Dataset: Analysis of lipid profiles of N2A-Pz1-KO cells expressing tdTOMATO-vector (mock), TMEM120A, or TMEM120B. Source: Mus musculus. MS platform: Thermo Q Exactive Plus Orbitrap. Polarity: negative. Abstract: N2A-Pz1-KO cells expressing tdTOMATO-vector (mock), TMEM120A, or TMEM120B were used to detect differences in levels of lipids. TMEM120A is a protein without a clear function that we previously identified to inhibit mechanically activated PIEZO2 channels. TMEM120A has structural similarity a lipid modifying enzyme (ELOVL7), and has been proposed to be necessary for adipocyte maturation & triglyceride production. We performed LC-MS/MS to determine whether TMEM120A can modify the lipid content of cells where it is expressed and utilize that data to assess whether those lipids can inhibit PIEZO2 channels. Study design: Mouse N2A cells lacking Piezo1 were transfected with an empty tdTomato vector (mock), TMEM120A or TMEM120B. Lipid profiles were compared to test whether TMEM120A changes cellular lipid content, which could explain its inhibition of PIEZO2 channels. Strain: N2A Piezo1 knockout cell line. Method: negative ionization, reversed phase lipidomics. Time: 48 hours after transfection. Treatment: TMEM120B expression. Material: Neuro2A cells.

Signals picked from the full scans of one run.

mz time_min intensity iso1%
641.4736 11.57 5.8e5 -
288.2923 11.58 3.7e6 20
587.5041 11.59 3.9e5 46
281.2485 11.61 2.5e8 19
363.2514 11.61 1.2e7 23
564.5077 11.61 1.8e6 25
344.2693 11.61 1.3e6 9
560.3720 11.61 4.9e5 -
317.2250 11.62 6.2e5 22
355.2639 11.62 4.3e5 33
377.2363 11.62 2.9e6 23
585.4860 11.62 1.7e6 42
341.2695 11.62 8.0e5 -
203.0326 11.62 7.6e5 -
667.4889 11.62 7.1e5 43
834.3046 11.62 4.6e5 -
343.2658 11.63 6.0e6 -
563.5043 11.63 5.1e6 -
386.2765 11.63 3.0e6 21
445.2545 11.63 1.8e6 -
342.2693 11.63 1.7e6 19
345.2615 11.63 8.9e5 23
297.2796 11.63 7.4e5 -
411.2729 11.63 5.7e5 -
443.3376 11.63 4.8e5 -
699.6155 11.64 5.9e5 -
387.2729 11.66 5.8e6 -
257.2399 11.66 5.7e5 -
446.2578 11.66 4.7e5 -
391.2520 11.66 4.3e5 37
477.3794 11.67 5.5e6 30
281.0975 11.67 4.4e5 -
527.2573 11.69 4.8e5 -
223.0200 11.71 6.5e5 -
608.3927 11.72 7.8e5 37
331.2641 11.73 3.9e6 26
794.5208 11.81 1.3e6 46
269.2485 11.82 6.1e6 19
351.2514 11.85 4.6e5 23
389.2672 11.92 7.3e5 25
706.9008 11.92 5.3e5 71
307.2642 11.94 9.9e6 21
820.5363 11.94 6.7e5 44
413.2887 11.95 5.9e5 21
1151.7082 12.00 1.3e6 65
295.2641 12.01 2.0e6 22
719.4878 12.06 5.7e5 43
203.0326 12.09 1.1e6 -
223.0200 12.09 8.5e5 -
305.0230 12.12 7.2e5 -
538.4108 12.15 5.6e5 -
311.2954 12.16 6.1e5 17
562.3877 12.16 4.8e5 -
283.1118 12.17 9.1e5 -
746.5062 12.17 8.9e5 -
218.0317 12.18 5.8e5 -
529.2728 12.18 5.2e5 -
539.5040 12.19 5.0e5 43
333.2796 12.19 1.5e6 -
448.2734 12.19 7.7e5 -
421.2989 12.19 4.8e5 -
460.2911 12.19 4.4e5 -
344.2848 12.20 3.5e6 -
218.0310 12.20 1.4e6 -
265.1477 12.21 1.3e6 -
417.2806 12.22 8.0e5 21
326.3143 12.22 5.2e5 -
283.2642 12.23 7.1e8 20
365.2670 12.23 2.9e7 22
345.2815 12.23 1.5e7 -
589.5172 12.23 6.0e6 -
319.2407 12.23 2.5e6 21
745.5028 12.23 2.1e6 -
217.0347 12.23 9.3e5 -
416.2841 12.23 9.2e5 24
807.5044 12.23 8.5e5 -
591.5240 12.23 5.4e5 -
753.5265 12.23 5.0e5 -
261.0415 12.23 4.6e5 -
286.2708 12.23 4.0e5 -
324.2986 12.23 3.8e5 -
379.2519 12.24 5.5e6 -
381.2410 12.24 5.6e5 -
567.5356 12.25 2.4e7 41
219.0275 12.25 1.3e6 -
221.0231 12.25 3.9e5 -
447.2701 12.26 2.7e6 -
325.3109 12.26 1.9e6 -
808.5077 12.26 5.7e5 -
343.2851 12.26 3.8e6 -
346.2849 12.26 3.3e6 -
819.5196 12.26 1.7e6 -
323.2952 12.26 1.0e6 -
262.0379 12.26 7.6e5 -
339.1996 12.26 5.9e5 -
263.0344 12.26 5.6e5 -
423.2589 12.26 4.9e5 -
220.0267 12.26 4.9e5 -
351.2514 12.26 4.4e5 -
405.3007 12.26 3.9e5 -
671.5201 12.27 2.1e6 40
218.0310 12.27 1.4e6 -
347.2772 12.27 1.3e6 23
832.2891 12.27 6.7e5 -
345.2880 12.27 6.5e5 -
283.2132 12.27 4.8e5 -
283.3180 12.27 4.2e5 -
590.5206 12.28 2.5e6 -
393.2675 12.28 9.6e5 -
390.2918 12.28 9.5e5 -
329.2695 12.28 9.4e5 -
895.7742 12.28 4.2e5 -
283.4177 12.29 9.5e5 -
431.3358 12.29 4.8e5 -
380.2556 12.30 1.1e6 -
820.5226 12.31 9.5e5 -
459.2919 12.32 4.8e5 -
388.2921 12.33 2.4e6 19
719.4876 12.33 1.2e6 -
732.4827 12.34 1.0e6 -
772.5239 12.35 5.0e5 28
389.2885 12.36 5.0e6 -
593.5510 12.36 1.4e6 40
881.5214 12.36 5.6e5 58
427.2828 12.36 4.7e5 -
733.4862 12.37 4.1e5 -
720.4911 12.38 5.1e5 -
615.5332 12.38 4.2e5 -
771.5203 12.39 9.2e5 -
309.2797 12.39 2.9e7 21
833.5196 12.40 3.1e6 48
857.5216 12.40 2.8e6 47
391.2828 12.40 1.6e6 24
743.5988 12.40 4.9e5 55
371.2972 12.41 1.0e6 -
519.3476 12.42 1.0e6 -
415.3042 12.42 9.1e5 18
305.0229 12.42 4.3e5 -
203.0326 12.43 1.1e6 -
218.0311 12.44 4.7e5 -
828.5636 12.45 1.2e6 -
414.3078 12.45 4.8e5 -
520.3509 12.45 4.0e5 -
459.3265 12.46 3.0e6 36
907.5365 12.46 7.3e5 54
758.5000 12.47 7.5e5 -
829.5671 12.48 5.5e5 -
806.4995 12.48 4.4e5 -
619.4345 12.48 4.3e5 -
965.5410 12.49 9.5e5 51
339.3266 12.49 5.4e5 25
1179.7383 12.49 3.9e5 63
883.5369 12.50 1.0e7 53
748.5241 12.53 1.4e6 26
733.5508 12.53 1.0e6 41
822.5530 12.54 6.5e5 57
740.5468 12.56 4.0e6 46
635.4527 12.57 1.2e6 45
774.5392 12.58 5.7e6 27
335.2954 12.58 2.3e6 -
297.2797 12.58 1.6e6 23
818.5179 12.58 6.7e5 -
736.5140 12.60 5.5e6 43
809.5195 12.60 5.7e5 -
666.4711 12.61 9.2e5 37
336.2987 12.61 6.1e5 -
855.5402 12.62 8.0e5 -
773.5358 12.63 1.2e7 -
843.5426 12.64 7.1e5 54
645.4499 12.64 4.8e5 -
564.4033 12.68 4.3e5 35
859.5375 12.69 2.7e6 48
759.5682 12.69 2.2e6 44
917.5391 12.70 6.1e5 54
323.2953 12.70 4.1e5 -
227.0540 12.71 4.7e5 -
835.5353 12.71 7.4e6 47
869.5577 12.71 1.4e6 50
721.5033 12.71 6.0e5 -
784.5160 12.74 5.0e5 52
800.5550 12.75 4.9e5 28
944.5604 12.77 8.6e5 31
844.5338 12.77 5.3e5 53
861.5529 12.77 2.7e7 50
747.5185 12.77 9.3e6 45
799.5511 12.77 9.8e5 -
782.4974 12.77 8.1e5 48
829.5226 12.78 4.9e5 55
762.5318 12.79 5.4e6 46
943.5570 12.79 1.6e6 -
666.5091 12.79 4.9e5 -
223.0200 12.79 4.3e5 -
519.3475 12.82 1.2e6 41
760.5156 12.83 8.4e6 42
909.5517 12.83 1.4e6 55
885.5523 12.85 3.8e7 53
967.5565 12.85 1.8e6 57
750.5295 12.87 5.0e5 -
776.5561 12.91 1.4e6 -
873.5529 12.91 8.8e5 44
856.5146 12.91 6.3e5 51
812.5459 12.91 3.9e5 -
834.5304 12.92 6.1e6 -
786.5310 12.94 5.1e6 45
911.5678 12.94 2.4e6 62
810.5309 12.94 2.4e6 -
373.3129 12.95 1.2e6 22
821.5561 12.95 6.5e5 51
311.2954 12.96 2.4e7 21
417.3199 12.96 6.1e5 25
849.5529 12.96 4.8e5 56
811.5341 12.96 1.2e6 -
353.3422 12.96 7.3e5 -
647.4656 12.96 6.3e5 43
393.2984 12.96 6.0e5 26
808.5143 12.97 5.1e5 -
367.3579 13.00 2.0e6 29
365.3423 13.00 7.7e5 28
858.5306 13.02 4.1e5 -
836.5486 13.03 4.9e6 65
801.5669 13.03 2.4e6 -
774.5377 13.04 7.3e5 -
847.5742 13.05 7.5e5 48
761.5840 13.06 2.1e7 46
337.3110 13.06 7.0e6 24
843.5880 13.06 1.5e6 46
673.4828 13.06 1.3e6 41
823.5988 13.06 3.9e5 -
871.5735 13.07 2.0e6 55
875.5685 13.08 1.3e6 48
746.5348 13.09 6.8e5 -
867.5829 13.09 4.6e5 25
969.5724 13.09 6.1e5 66
887.5677 13.11 1.9e7 52
945.5727 13.11 7.3e5 51
764.5471 13.12 2.1e7 46
863.5685 13.12 1.8e7 51
846.5510 13.12 1.3e6 47
749.5372 13.12 7.0e5 -
824.6035 13.15 1.5e6 47
826.5616 13.15 4.4e5 -
812.5466 13.17 2.1e6 53
796.6551 13.17 1.7e6 46
699.4981 13.17 9.3e5 37
723.4979 13.17 6.5e5 -
913.5833 13.18 1.5e6 57
363.3266 13.18 9.4e5 -
758.5816 13.19 7.6e5 -
788.5468 13.22 2.3e7 47
775.5519 13.22 6.0e6 47
736.4930 13.22 6.0e5 -
759.5849 13.22 4.1e5 32
571.4691 13.22 3.8e5 45
787.5994 13.22 6.6e5 -
381.3736 13.23 6.4e5 26
325.3110 13.23 5.6e5 30
568.4945 13.24 1.1e6 39
838.5642 13.25 2.3e6 55
790.5619 13.28 4.1e7 45
793.5367 13.28 5.1e5 -
889.5835 13.29 1.3e7 54
766.5187 13.29 5.4e5 -
851.6245 13.29 4.4e5 -
872.5656 13.30 1.7e6 54
203.0325 13.31 5.1e5 -
850.6212 13.32 9.2e5 -
852.5793 13.32 6.0e5 -
761.9571 13.34 4.0e5 41
790.2792 13.34 1.1e7 32
766.2351 13.34 1.5e6 27
852.2959 13.34 7.5e5 40
594.5099 13.35 1.9e6 41
898.5812 13.37 1.1e6 -
778.5629 13.37 8.3e5 51
899.5848 13.41 5.4e5 -
878.5940 13.41 3.9e5 -
816.5773 13.41 2.3e7 49
597.4844 13.44 9.0e5 47
570.4657 13.44 6.7e5 -
501.4157 13.45 7.0e5 37
750.5681 13.46 4.5e6 50
840.5795 13.46 3.9e6 -
814.5619 13.46 3.1e6 -
852.2727 13.46 4.5e5 37
811.6215 13.47 6.6e6 48
688.4935 13.47 3.0e6 38
849.5894 13.47 1.0e6 50
558.4658 13.47 4.2e5 -
582.5101 13.47 6.8e5 -
810.6153 13.47 4.7e5 -
866.5948 13.48 3.5e6 54
762.5104 13.48 3.4e6 52
841.5828 13.48 2.1e6 -
815.5653 13.48 1.5e6 -
915.5990 13.48 1.1e6 56
798.5672 13.48 5.9e5 61
536.3562 13.48 5.6e5 33
793.2533 13.48 5.6e5 -
714.5088 13.49 8.8e6 40
738.5085 13.49 8.4e6 46
891.5990 13.49 2.7e6 -
774.5678 13.49 2.4e6 44
265.1478 13.49 1.7e6 -
701.5139 13.49 1.5e6 38
802.5611 13.49 1.2e6 46
465.3311 13.49 1.1e6 29
203.0326 13.49 1.1e6 -
311.1685 13.49 9.5e5 20
325.1841 13.49 8.8e5 -
489.3753 13.49 8.7e5 36
875.6048 13.49 7.8e5 -
585.4846 13.49 5.7e5 33
725.5135 13.49 5.1e5 -
804.5777 13.50 3.3e6 50
860.3583 13.51 1.0e6 36
718.3156 13.52 1.9e6 29
876.6083 13.52 4.1e5 -
842.5951 13.53 5.7e6 52
788.5261 13.53 4.5e6 52
892.6042 13.53 1.4e6 31
722.5138 13.53 8.1e5 49
828.5771 13.53 4.0e5 -
339.3266 13.54 6.6e6 25
789.6147 13.54 3.2e6 47
709.5529 13.54 9.8e5 43
297.1528 13.54 3.9e5 -
866.2292 13.56 1.0e6 33
764.5261 13.57 1.2e7 49
776.5834 13.57 1.1e7 49
830.5926 13.57 1.8e6 45
803.5826 13.57 5.3e5 -
792.5779 13.58 1.9e7 48
365.3423 13.58 5.6e6 26
890.2731 13.58 5.1e6 36
917.6147 13.58 9.2e5 58
893.2476 13.58 8.7e5 25
874.5817 13.58 6.7e5 49
395.3892 13.58 6.3e5 -
858.5873 13.58 4.3e5 50
727.5289 13.59 4.9e5 34
854.5950 13.59 4.2e5 61
852.6365 13.60 5.6e6 52
762.9648 13.60 8.5e5 74
599.5000 13.65 2.1e6 39
803.6021 13.65 1.6e6 25
826.5975 13.65 1.1e6 -
573.4847 13.66 6.8e5 22
821.5684 13.66 5.1e5 -
900.5970 13.66 1.8e6 47
574.4782 13.66 5.7e5 33
572.4813 13.68 1.8e6 -
794.5500 13.68 5.2e5 -
827.6009 13.68 5.2e5 -
818.5928 13.69 7.2e7 49
802.5988 13.69 3.0e6 -
878.6518 13.69 2.0e6 51
880.6100 13.69 6.4e5 -
658.5413 13.69 5.9e5 48
536.5044 13.69 4.5e5 -
203.0331 13.69 4.2e5 -
409.4048 13.70 2.1e6 28
596.5255 13.71 1.7e7 41
407.3892 13.71 1.0e6 31
674.5143 13.73 2.5e6 42
690.5092 13.73 1.2e6 42
313.2941 13.73 5.0e5 -
740.5242 13.73 7.0e6 48
748.5312 13.73 3.7e6 51
881.3299 13.73 2.8e6 23
728.5237 13.73 1.0e6 50
752.5259 13.73 6.9e5 40
1175.7779 13.74 1.1e6 72
804.2949 13.74 1.0e6 40
1042.5603 13.75 4.9e5 56
818.3100 13.76 1.9e8 34
794.2660 13.76 2.5e7 32
717.5278 13.76 1.8e7 23
724.5293 13.76 1.2e7 47
700.5298 13.76 3.9e6 -
312.2907 13.76 1.6e6 -
847.6197 13.76 1.1e6 -
775.5503 13.76 7.4e5 -
1014.5300 13.76 4.8e5 50
904.6663 13.76 4.2e5 -
880.3265 13.77 7.1e6 -
353.3422 13.77 2.0e6 -
822.2873 13.77 1.7e6 -
702.5357 13.77 5.0e5 -
926.6126 13.78 6.9e5 -
716.5244 13.79 3.9e7 -
844.6103 13.79 3.7e7 53
774.5464 13.79 1.1e6 -
806.5946 13.79 4.1e5 77
868.6103 13.79 2.4e6 61
701.5331 13.79 1.7e6 -
778.5415 13.79 4.0e5 -
852.6153 13.80 8.1e5 57
523.0204 13.80 7.1e5 -
423.4205 13.80 6.0e5 29
354.3455 13.80 5.3e5 -
